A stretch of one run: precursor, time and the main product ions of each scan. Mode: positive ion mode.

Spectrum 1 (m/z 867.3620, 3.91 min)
         m/z    Abundance
-------------------------
    453.1676          999
    454.1715          256
    437.1959          233
    455.1711          106
    545.2833           79
    453.2314           73
    532.1867           63
    107.9682           61
    702.7249           60
    571.2212           59
    425.2039           56
    674.9257           55
    690.7520           51
    379.2384           50
    431.0476           50
    441.3022           50
    549.5768           49
    315.1940           48
    456.1670           48
    367.1350           46
    460.2409           46
    787.0410           46
    375.2065           45
    439.1998           45
    594.7728           45
    788.9686           45
    454.0873           44
    645.7944           44
    453.2886           43
    453.8413           43
    454.0491           43

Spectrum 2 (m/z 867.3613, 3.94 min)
         m/z    Abundance
-------------------------
    453.1675          999
    454.1690          396
    437.1949          163
    455.1640          110
    366.2395           56
    456.1868           52
    519.0364           51
    451.2334           48
    590.7220           48
    738.6877           48
    719.8972           47
    717.8373           42
    337.2271           41
    450.2615           40
    749.6989           40
    823.0344           40
    198.9914           39
    413.2558           39
    471.2542           39
    730.2730           39
    132.0988           38
    329.2160           38
    357.0346           38
    558.9768           37
    441.0808           36
    814.9803           36
    562.8091           36
    700.6637           36
    459.1316           35
    566.0955           35
    845.3498           35
    442.8549           34
    448.8351           34

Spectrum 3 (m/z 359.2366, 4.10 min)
         m/z    Abundance
-------------------------
    359.2400          999
    357.2056           50
    344.1973           31
    282.1876           28
    321.2018           28
    226.0874           27
    341.1378           26
    220.9397           25
    252.9146           25
    258.9004           25
    329.1577           24
    315.0171           24
    323.3518           24
    338.6682           24
    105.0677           23
    144.9152           23
    283.1245           23
    193.1056           23
    288.9218           23
    308.1243           23
    265.1343           22
    302.1686           22
    335.3214           22
    243.0950           21
    299.8860           21
    300.1791           21
    132.0803           21
    197.0977           21
    356.1622           21
    192.1360           20
     95.0854           20
    233.1476           20
    294.2430           20
    175.1061           19
    264.1209           19
    267.0986           19

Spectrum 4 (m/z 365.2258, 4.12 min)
         m/z    Abundance
-------------------------
    363.2134          999
    365.2255          363
    144.1054          120
    205.1307           98
    243.9029           91
    204.9084           83
    194.1750           80
    252.1243           79
    225.1162           77
    251.9284           74
    289.0261           73
    105.0699           71
    193.1673           71
    346.2043           71
     99.0781           70
    229.0361           70
    305.1483           70
    351.2218           70
    173.0790           67
    283.1350           65
    309.0338           65
    123.0827           64
    255.9692           62
    257.1072           61
    169.0157           59
    134.1011           58
    233.1236           56
    240.1184           56
    296.8028           56
    143.0882           54
    233.2179           54
    331.1944           54
    169.1003           50

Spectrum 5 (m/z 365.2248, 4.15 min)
         m/z    Abundance
-------------------------
    363.2151          999
    365.2267          276
    144.1019           77
    283.1349           69
    289.1885           51
    187.1316           50
    323.0482           48
    357.2453           48
    282.1244           47
    350.8973           47
    181.1307           46
    290.2129           46
    325.1443           46
    265.1411           45
    342.9203           45
    239.1220           43
    362.2004           42
    288.2112           40
    161.0996           40
    229.1054           40
    301.0353           40
    321.1086           39
    240.1245           38
    246.1148           38
    252.2001           38
    273.1868           38
    325.1873           38
    345.2050           37
    223.1704           36
    348.8832           36
    193.1597           35
    203.0777           35
    301.2184           35
    305.0510           35
    332.2093           35
    226.9475           34

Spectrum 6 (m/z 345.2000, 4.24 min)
         m/z    Abundance
-------------------------
    345.2046          999
    343.1843           63
    188.9192           44
    293.2133           37
    290.9343           37
    294.0625           35
    297.1903           35
    154.0667           33
    149.0973           32
    224.1497           32
    226.1506           32
    318.1729           32
    291.1550           31
    324.2395           31
    325.2487           31
    211.1259           30
    248.1266           30
    301.1527           30
    232.0188           30
    249.1026           30
    251.1392           29
    235.1275           28
    161.1299           27
    303.1767           27
    310.2175           27
    197.1008           26
    217.0697           26
    265.1736           25
    284.8892           25
    339.1450           25

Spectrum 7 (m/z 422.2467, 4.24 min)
         m/z    Abundance
-------------------------
    306.1311          999
    422.2495          672
    307.1358          270
    166.0822          213
    222.1103          104
    404.2406           96
    164.0687           93
    221.1028           84
    260.1272           83
    223.1139           78
    296.1550           72
    200.9278           59
    251.1077           59
    345.2113           59
    177.0767           58
    387.2037           57
    144.0971           56
    278.0972           56
    285.8542           56
    284.1573           55
    313.2255           55
    414.2113           55
    280.0689           54
    367.9364           54
    331.2095           53
    347.9618           53
    235.1367           51
    388.1861           51
    200.0598           49
    319.6658           49
    321.1514           48
    404.2983           48
    341.8812           47
    151.0381           46
    353.4297           46
    388.2527           45

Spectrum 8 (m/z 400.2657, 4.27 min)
         m/z    Abundance
-------------------------
    382.2581          999
    366.2644          904
    400.2681          823
    142.0862          610
    144.1023          406
    167.1435          326
    367.2699          317
    266.1410          244
    348.2526          234
    383.2618          227
    210.1120          198
    143.0878          173
    384.2687          173
    113.0628          141
    308.2220          120
    284.1449          115
    354.2307          107
    267.1432          103
    124.8376           95
    204.1170           95
    145.1046           93
    384.8832           92
    219.0948           90
    361.7244           87
    148.1292           84
    364.2509           84
    269.1651           83
    322.2007           83
    279.2034           81
    141.0627           80
    205.1591           80
    336.2337           80
    362.8571           78
     98.0978           77
    137.0978           75
    163.1497           75

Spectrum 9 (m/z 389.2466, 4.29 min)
         m/z    Abundance
-------------------------
    389.2492          999
    387.2145          329
    335.1577           55
    144.1008           51
    351.2365           49
    230.9558           46
    128.0627           44
    350.1332           44
    365.9461           44
    279.2366           43
    281.9004           43
    143.0858           42
    291.1888           41
    282.9674           40
    304.1482           40
    188.1048           39
    136.1207           38
    173.0692           38
    242.1311           38
    387.2772           38
    310.9259           37
    358.2126           37
    252.1212           36
    352.2526           36
    204.0999           36
    219.1036           36
    229.1174           36
    265.1832           36
    168.0674           34
    255.1609           34
    355.3404           34
    368.2419           34
    333.2076           33
    253.1270           33
    316.2019           33
    305.2063           32

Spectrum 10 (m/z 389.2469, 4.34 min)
         m/z    Abundance
-------------------------
    389.2505          999
    387.2122          202
    352.2475           59
    347.0898           41
    353.2552           39
    188.1103           36
    369.2419           35
    244.0676           33
    362.3304           32
    253.1248           30
    324.2156           30
    112.0766           29
    239.1240           29
    368.2410           26
    368.2746           26
    143.0909           26
    236.1204           26
    167.0368           25
    215.1332           25
    241.1844           25
    185.1114           24
    270.1293           24
    160.9202           24
    281.1457           24
    105.0678           23
    232.1218           23
    253.0859           23
    282.9206           23
    376.1324           23
    136.0047           22
    272.1317           22
    130.0843           22
    177.0872           22
    197.0951           22
    278.2139           22
    307.2100           22

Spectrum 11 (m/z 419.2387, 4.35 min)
         m/z    Abundance
-------------------------
    306.1314          999
    307.1338          120
    166.0833           93
    222.1092           73
    404.2398           70
    253.0905           45
    164.0696           34

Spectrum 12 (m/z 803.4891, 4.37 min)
         m/z    Abundance
-------------------------
    404.2420          999
    422.2487          339
    306.1330          313
    405.2452          223
    406.2584          221
    307.1355          129
    292.1183          108
    408.2565           85
    308.1328           74
    605.8038           66
    348.1811           64
    402.2162           64
    407.2486           64
    222.1066           61
    293.1078           60
    596.9985           59
    456.8062           56
    449.2023           55
    390.2202           54
    401.2628           54
    740.7289           53
    250.1027           51
    307.1927           51
    164.0689           50
    409.2521           50
    389.1712           49
    403.2059           49
    406.2161           49
    423.2570           49
    265.1445           48
    399.8486           48
    505.9074           48
    323.2272           46
    401.1989           46
    422.1276           46
    337.9038           45

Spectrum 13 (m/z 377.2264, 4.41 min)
         m/z    Abundance
-------------------------
    377.2287          999
    375.2147          144
    316.1876          128
    294.2056           83
    302.0996           73
    193.1140           70
    271.9773           70
    225.1309           61
    362.1484           61
    110.0190           59
    141.1047           59
    196.1043           59
    343.2402           59
    149.0996           58
    249.1414           57
    265.1863           55
    217.0871           54
    288.1907           54
    298.8600           54
    315.1515           54
    328.9124           54
    368.4020           54
    164.0050           53
    317.1895           53
    104.9127           52
    298.9322           51
    175.1115           49
    275.1342           49
     99.9854           48
    103.0536           48
    149.0583           48
    244.9482           48
    295.1144           48
    179.9084           47
    320.8730           47
    359.2227           47

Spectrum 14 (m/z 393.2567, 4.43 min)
         m/z    Abundance
-------------------------
    393.2618          999
    391.2475          206
    391.2050           95
    390.2213           67
    220.0768           54
    309.9088           50
    336.9126           49
    233.1569           49
    154.0617           47
    238.1155           46
    245.0697           46
    308.0965           46
    157.1003           44
    292.0690           44
    309.2085           44
    314.1771           44
    331.9951           41
    209.1868           40
    233.1265           40
    261.9937           40
    333.2038           40
    294.9367           39
    331.3100           39
    354.8564           39
    361.1870           37
    155.1332           36
    209.1350           36
    230.0944           36
    232.9624           36
    314.9078           36
    320.3527           36
    345.1900           36
    248.1327           35
    337.1172           35
    340.1865           35
    355.2315           35

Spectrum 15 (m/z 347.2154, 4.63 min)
         m/z    Abundance
-------------------------
    347.2190          999
    345.2030          397
    235.1458           52
    234.8986           51
    249.1434           50
    309.1352           49
    231.1404           45
    269.9495           45
    262.1904           43
    303.0830           41
    266.9200           39
    197.9735           38
    278.0871           38
    269.1783           36
    345.1636           36
    331.1363           35
     85.9553           34
    144.1018           34
    221.0287           34
    145.1023           33
    204.1369           33

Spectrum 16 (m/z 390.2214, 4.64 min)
         m/z    Abundance
-------------------------
    390.2260          999
    231.9156          662
    321.9651          662
    206.0210          620
    388.2409          599
    105.0759          557
    275.0618          536
    277.2016          536
    176.0901          515
    197.9511          505
    231.1646          494
    250.0396          494
    149.0244          473
    145.1023          463
    175.0642          463
    226.1176          463
    373.1660          463
    232.9018          452
    310.9189          452
    330.9190          441
    388.2114          431
    289.9099          420
    330.8937          420
    371.9137          420
    310.1053          410
    149.0463          389
    294.2195          389
    295.1659          389
    107.0478          379
    185.8649          368
    374.1741          368
    382.9257          368

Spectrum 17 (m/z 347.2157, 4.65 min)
         m/z    Abundance
-------------------------
    347.2180          999
    345.2018          350
    185.0948           35
    179.0550           32
    141.0241           31
    159.0947           31
    250.1084           31
    327.2753           31
    121.0987           30
    239.1790           29
    271.1964           29
    123.0802           29
    345.2598           29
    327.1147           28
    327.9130           27
    149.0849           27
    185.1300           27
    147.1181           25
    266.9099           24

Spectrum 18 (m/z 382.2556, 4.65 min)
         m/z    Abundance
-------------------------
    366.2640          999
    347.2184          530
    367.2706          360
    144.1009          278
    348.2533          266
    142.0858          228
    167.1433          191
    348.2249          133
    223.1675          130
    292.2249          130
    107.0839          103
    382.2603           77
    293.2332           68
    380.7470           68
    350.2594           66
    184.0295           65
    332.8547           62
    320.2231           61
    114.0552           58
    240.0941           57
    204.9877           56
    226.1070           55
    193.1636           52
    339.1260           52
    177.1690           51
    200.1276           51
    186.1198           50
    227.1060           50
    292.2558           49
    319.1494           49
    366.0269           49
    295.1859           48
    351.0346           48
    272.1149           47
    357.1919           46
    228.1239           45

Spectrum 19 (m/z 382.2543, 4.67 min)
         m/z    Abundance
-------------------------
    366.2628          999
    347.2175          333
    144.1015          226
    367.2675          141
    292.2261           76
    348.2420           70
    167.1415           63
    142.0870           46
    320.2233           33
    150.1026           31
    219.1360           31

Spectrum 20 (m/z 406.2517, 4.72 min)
         m/z    Abundance
-------------------------
    406.2554          999
    404.2405          302
    322.1525           66
    122.0579           61
    166.0915           59
    155.1109           55
    260.1414           55
    300.0206           54
    340.6896           54
    175.0562           53
    176.0742           53
    251.0255           53
    404.7463           53
    295.2238           52
    363.0352           51
    204.1112           50
    326.0311           49
    339.1044           49
    359.8718           48
    139.0811           47
    143.1000           46
    157.9997           46
    208.0513           46
    363.1569           46
    149.0948           45
    196.1294           45
    275.1243           45
    292.8961           45
    222.1116           44
    238.1032           44
    251.1169           44
    260.1189           44
    293.2130           44
    310.1016           44
    339.1830           44
    167.1139           43

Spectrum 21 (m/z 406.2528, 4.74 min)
         m/z    Abundance
-------------------------
    406.2565          999
    404.2422          284
    260.1293           95
    385.6762           80
    262.0227           59
    292.1347           59
    283.0979           58
    387.2021           57
    181.0475           56
    252.9940           56
    134.0595           55
    109.8709           54
    276.1322           54
    229.1957           53
    370.2457           50
    164.0687           49
    306.1119           49
    171.0451           47
    255.0782           46
    361.9364           46
    374.7285           45
    403.2359           45
    388.2329           43
    253.0889           42
    282.1310           42
    345.1937           42
    371.1233           42
    250.0489           41
    289.9199           41
    325.1656           41
    339.2027           41
    381.1865           41
    119.0141           40
    251.2337           40
    322.8691           40
    341.2336           40

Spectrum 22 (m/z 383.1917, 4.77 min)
         m/z    Abundance
-------------------------
    347.2196          999
    348.2222          212
    366.2604          115
    228.1240           68
    383.1944           68
    144.1046           58
    142.0864           57
    256.1571           55
    197.2154           39
    111.0780           38
    283.0948           38
    149.1363           35
    157.0132           35
    143.0859           33
    367.2662           33
    381.2063           32
    299.8831           32
    182.0829           31

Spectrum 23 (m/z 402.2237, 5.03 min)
         m/z    Abundance
-------------------------
    254.1376          999
    366.2633          735
    367.2678          343
    144.1030          232
    250.1049          226
    402.2287          210
    142.0853          191
    320.2215          148
    180.1029          147
    166.0832          123
    226.1064          121
    223.1699          101
    167.1455           99
    255.1431           96
    383.2613           93
    164.0741           82
    143.0898           78
    292.2285           75
    400.1793           66
    352.9326           61
    327.2548           58
    135.0829           57
    170.1330           57
    266.0822           57
    175.1540           54
    275.8913           53
    222.0837           51
    109.0673           50
    137.0817           50
    310.1723           50
    222.1101           49
    359.0612           49
    235.0881           47
    314.0437           46
    356.9185           46
    167.0885           45

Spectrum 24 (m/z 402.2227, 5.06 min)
         m/z    Abundance
-------------------------
    144.1035          999
    402.2266          801
    366.2676          745
    254.1411          737
    255.1472          620
    167.1490          530
    292.2237          512
    367.2632          478
    180.0972          400
    109.1027          370
    142.0846          357
    321.2198          310
    193.1615          284
    226.1028          284
    250.1048          284
    382.2598          267
    326.0787          254
    348.2498          254
    176.0667          241
    352.9515          233
    399.3041          233
    277.1525          228
    192.1063          215
    324.9117          215
    343.1011          215
    358.8616          215
    129.0198          211
    178.1725          211
    225.0599          211
    143.0885          202
    165.0751          198
    338.9221          198
    152.0675          190
    164.0742          190
    254.8976          190
    126.0909          185

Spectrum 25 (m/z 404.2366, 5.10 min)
         m/z    Abundance
-------------------------
    404.2420          999
    402.2256           59
    250.1038           55
    294.1953           41
    401.2246           38
    384.3014           36
    167.0856           35
    215.1238           35
    348.1917           35
    388.2405           35
    346.2631           34
    166.0865           33
    359.2641           32
    106.0738           31
    250.1464           31
    381.1891           31
    129.0737           30
    317.0127           30
    367.1957           30
    259.1118           30
    389.0096           29
    207.0992           29
    313.2111           28
    330.0938           28
    371.2126           28
    176.0774           28
    315.2044           28
    342.1495           28
    116.0429           27
    142.0860           27
    204.1083           27
    341.1085           26
    346.9783           26
    153.1095           25
    191.0699           25
    228.0520           25

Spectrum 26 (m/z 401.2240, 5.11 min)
         m/z    Abundance
-------------------------
    254.1411          999
    366.2619          853
    226.1098          478
    382.2557          424
    367.2656          355
    144.1041          309
    166.0794          270
    222.1069          239
    348.2601          224
    323.6634          212
    180.9457          208
    364.2649          208
    258.8876          204
    352.9505          201
    142.0858          197
    318.1477          197
    145.1045          193
    205.1211          185
    289.0461          185
    154.1011          181
    181.1091          181
    254.1856          174
    368.2721          174
    135.0754          170
    313.1759          166
    320.0641          166
    399.1836          166
    399.3029          166
    121.0507          162
    288.1906          162
    383.2721          162
    155.1084          158
    264.2245          158
    284.1201          158
    347.2601          158
    255.1358          154

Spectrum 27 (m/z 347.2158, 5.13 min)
         m/z    Abundance
-------------------------
    347.2206          999
    345.2028          162
    290.8933           37
    324.9144           35
    286.1367           34
    327.1173           34
    149.1191           34
    325.9089           34
    299.2042           32
    266.0784           32
    307.1122           32
    311.2067           32
    313.9126           32
    304.8978           31
    313.1830           31
    300.2931           30
    321.7114           30
    105.0677           30
    199.1626           30
    320.9051           29
    327.2325           29
    298.1448           28
    289.2120           28
    257.1645           27
    189.1216           26
    196.0208           26
    284.8991           26
    315.2187           26
    153.0849           25
    290.2284           24
     58.9032           24
    235.1640           24
    266.9297           24
    279.1169           24
    329.1797           24
    332.1620           24

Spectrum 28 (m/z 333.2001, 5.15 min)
         m/z    Abundance
-------------------------
    246.1608          999
    207.1024          423
    287.1656          234
    333.2028          224
    278.1521          154
    247.1640          129
    248.1626          126
    205.1211          106
    240.1472           95
    331.1927           85
    288.2384           81
    232.9254           79
    188.0804           78
    248.1317           78
    175.1328           75
    194.1224           74
    247.1246           74
    288.1844           74
    203.0693           71
    331.1655           71
    331.2239           71
    202.1316           70
    206.9135           70
    293.9398           68
    305.0929           67
    197.0255           66
    221.1100           66
    280.8624           66
    295.0978           66
    138.0644           64
    208.1048           64
    231.1073           64
    261.1765           63
    267.1317           63
    304.9017           63
    209.0950           62

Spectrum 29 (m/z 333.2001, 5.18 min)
         m/z    Abundance
-------------------------
    246.1600          999
    207.0990          455
    333.2049          426
    287.1602          215
    205.1159          151
    247.1644          118
    274.1867           94
    206.1293           89
    278.1507           87
    195.1042           85
    166.0960           78
    208.1023           73
    248.1609           72
    331.1920           71
    313.1732           70
    222.1457           66
    150.0783           64
    229.0804           64
    315.1889           63
    117.0744           62
    303.2390           59
    311.1401           59
    275.1575           56
    286.1511           55
    249.0115           53
    293.2064           53
    246.1960           52
    314.1808           52
    317.2273           52
    145.0975           51
    248.1140           50
    221.1234           49
    123.0274           48
    209.1173           48
    133.0728           47
    169.0933           47

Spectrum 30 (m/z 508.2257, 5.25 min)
         m/z    Abundance
-------------------------
    508.2305          999
    448.2090           98
    300.1601           65
    189.0538           40
    360.1806           35
    439.1514           35
    449.2105           32
    261.1099           30
    450.4132           29
    345.0125           26
    498.8805           24
    182.0908           23
    416.1698           23
    449.7925           23
    471.6903           23
    133.0658           22
    178.0818           22
    489.8969           22
    505.3250           22
    243.1293           22
    318.0875           22
    460.8387           21
    403.7339           21
    408.2617           21
    123.1157           20
    212.1392           20
    461.4285           20
    369.0556           20
    506.3338           20
    377.1713           19
    292.1983           19
    323.1552           19
    458.9692           19
    225.1698           19
    237.1398           19
    369.1474           19

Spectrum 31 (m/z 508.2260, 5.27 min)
         m/z    Abundance
-------------------------
    508.2306          999
    448.2059          146
    300.1573           61
    360.1775           35
    349.1655           32
    446.9604           31
    450.3203           31
    332.1837           30
    270.2797           26
    310.0701           26
    388.2407           25
    450.2131           25
    301.1573           24
    392.2393           24
    348.6673           24
    169.0182           23
    306.1259           23
    331.1615           23
    488.2111           23
    395.0311           23
    447.2339           23
    480.0656           23
    254.1561           22
    262.1129           22
    168.0338           22
    201.0913           22
    302.1653           21
    407.0721           21
    407.2729           21
    468.0663           21
    463.1617           21
    128.0695           20
    166.0453           20
    361.1038           20
    361.1734           20
    503.7155           20

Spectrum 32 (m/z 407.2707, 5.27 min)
         m/z    Abundance
-------------------------
    407.2752          999
    333.1986          222
    331.1603          158
    182.0773          111
    124.1447           96
    283.2453           96
    303.0032           90
    278.1810           86
    270.2274           85
    397.0472           85
    221.0109           83
    405.2502           83
    207.1193           81
    341.2336           80
    329.2374           78
    206.1151           77
    211.0694           75
    332.1764           75
    222.0744           73
    362.8571           73
    241.0730           72
    381.1671           70
    222.1189           68
    229.0721           67
    250.1127           67
    309.2050           65
    310.2208           64
    146.0027           62
    240.0512           62
    332.2200           62
    404.2430           62
    233.0596           60
    116.9904           59
    315.1904           59
    237.1000           57
    325.8945           57

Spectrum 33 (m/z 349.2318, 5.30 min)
         m/z    Abundance
-------------------------
    349.2343          999
    347.2214          223
    247.0849           90
    197.1176           62
     61.9384           61
    220.1036           61
    157.1054           60
    264.0630           59
    307.1507           56
    331.1581           56
    319.1642           54
    203.1401           53
    170.0991           51
    142.0829           50
    146.9929           50
    189.1312           50
    289.1039           50
    296.1208           50
    330.1412           50
    181.0515           49
    280.1688           48
    291.1278           48
    332.1731           48
    143.0882           47
    212.2234           47
    245.0699           46
    279.1259           46
    287.1040           46
    124.0739           43
    187.0309           43
    219.0949           43
    243.0830           43
    251.2213           43
    290.8902           43
    164.1198           42
    252.0927           42

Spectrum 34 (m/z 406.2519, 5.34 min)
         m/z    Abundance
-------------------------
    406.2570          999
    404.2427          394
    250.1045          225
    403.2281           82
    229.0721           69
    305.1932           63
    380.2932           57
    246.1115           55
    319.2268           55
    331.1143           54
    354.0320           54
    403.2840           54
    300.1241           51
    369.2544           51
    166.0838           50
    323.2232           50
    336.2480           50
    371.2267           49
    207.1034           48
    309.1245           48
    211.1576           47
    238.1400           47
    293.0869           47
    312.0217           46
    387.1629           46
    158.1198           45
    309.2022           45
    388.2406           45
    213.9781           44
    384.2508           43
    169.0466           42
    251.1043           42
    308.1838           42
    377.1829           42
    183.0832           41
    223.1285           41

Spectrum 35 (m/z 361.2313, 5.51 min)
         m/z    Abundance
-------------------------
    361.2342          999
    359.2196          252
    131.0854           52
    226.9590           52
    260.0255           52
    226.9380           51
    273.9270           47
    358.9168           46
    155.0884           44
    250.1091           42
    338.9189           42
    227.1480           40
    316.2404           40
    336.0287           39
    234.1180           38
    298.9560           38
    308.9037           37
    359.0828           37
    358.7245           37
    244.0723           36
    261.1211           36
    343.2288           36
    284.1959           35
    347.9017           35
    145.0301           34
    340.6599           34
    277.9108           32
    283.2282           32
    325.2190           32
    204.1082           32
    229.0899           31
    298.9285           31
    281.1719           30
    313.8769           30
    359.1795           28

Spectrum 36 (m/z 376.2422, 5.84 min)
         m/z    Abundance
-------------------------
    376.2453          999
    374.2293          232
    208.0937           48
    234.1245           31
    208.1348           29
    105.0699           27
    299.1769           26
    301.1769           25
    310.9296           22
    207.0909           21
    312.9086           21
    369.0674           20
    294.9096           20
    296.9160           19
    311.2069           19
    354.9730           19
    282.2415           19
    306.0983           19
    313.2150           19
    162.0534           19
    243.8656           19
    256.8775           19
    270.2963           19
    335.2199           19
    181.1200           18
    322.0045           18
    263.1259           17
    374.4553           17
    135.0524           17
    161.0946           17
    275.9307           17
    339.1891           17
    170.1069           17
    275.1675           17
    302.2936           17
    186.9166           16

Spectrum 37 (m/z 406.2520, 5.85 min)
         m/z    Abundance
-------------------------
    406.2577          999
    290.1439           75
    379.8823           73
    238.1233           72
    293.2201           70
     64.9167           69
    390.8791           69
    213.0855           64
    144.0995           62
    164.0656           61
    357.2115           61
     97.0970           60
    354.0249           60
    352.8687           59
    403.2251           57
    387.2769           56
    224.1616           54
    235.1550           54
    261.0895           54
    318.2014           54
    345.2199           54
    235.1291           52
    404.2505           52
    142.0924           51
    314.0610           51
    358.2354           51
    344.2171           50
    372.2479           50
    133.0659           49
    318.9083           49
    293.1622           47
    343.2516           47
    360.2347           47
    270.9184           44
    291.1075           44

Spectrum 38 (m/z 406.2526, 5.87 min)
         m/z    Abundance
-------------------------
    406.2555          999
    344.2224          181
    404.2405          178
    164.0689           97
    337.2456           80
    384.3802           75
    359.2405           74
    182.0831           73
    209.0950           67
    301.1875           59
    166.0661           56
    109.1005           54
    278.8912           54
    378.8978           54
    382.9144           54
    403.2588           52
    306.1263           50
    403.8025           50
    132.9604           48
    346.2198           48
    165.0673           47
    227.8901           47
    238.1005           47
    317.2011           47
    357.2455           47
    190.0262           46
    310.9104           43

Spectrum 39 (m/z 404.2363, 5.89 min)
         m/z    Abundance
-------------------------
    404.2405          999
    344.2202          487
    345.2229          230
    142.0839          169
    322.2399          162
    401.2629          154
    401.7495          134
    179.1482          127
    395.7243          117
    217.1726          111
    297.9116          111
    203.1459          101
    225.9114           97
    324.2502           95
    401.1911           95
    269.1590           93
    144.1020           92
    295.1320           90
    238.1068           88
    315.1685           86
    208.0574           84
    281.1861           82
    291.1213           82
    310.9106           82
    226.9507           80
    276.1128           80
    298.6953           80
    369.2130           80
    160.0908           78
    339.2113           74
    164.0683           72
    182.0809           70
    322.3083           70
    358.2319           70
    150.0541           68
    336.2157           68

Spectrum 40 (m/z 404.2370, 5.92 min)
         m/z    Abundance
-------------------------
    404.2408          999
    344.2177          770
    322.2354          189
    323.2377          123
    305.2075          110
    142.0885           96
    144.1043           89
    402.2839           89
    391.3454           86
     98.1058           85
    297.9217           82
    121.0990           80
    242.9217           76
    319.1891           76
    385.2449           76
    377.2065           74
    297.8908           73
    321.2799           73
    339.1854           73
    276.9268           71
    236.9133           68
    365.1168           68
    155.0094           67
    282.1412           67
    324.2513           67
    151.1458           65
    171.1130           65
    361.8534           65
    363.2404           65
    188.1091           64
    182.0722           62
    262.1712           62
    338.8080           62
    358.1902           62
    401.2212           62
    346.2339           61

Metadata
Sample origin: Cyanobacteria
MS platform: maXis
Preparation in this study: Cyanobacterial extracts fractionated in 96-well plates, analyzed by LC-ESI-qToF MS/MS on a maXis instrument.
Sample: method: LC-ESI-qToF MS/MS, maXis
Project: Cyanobacteria
Accession: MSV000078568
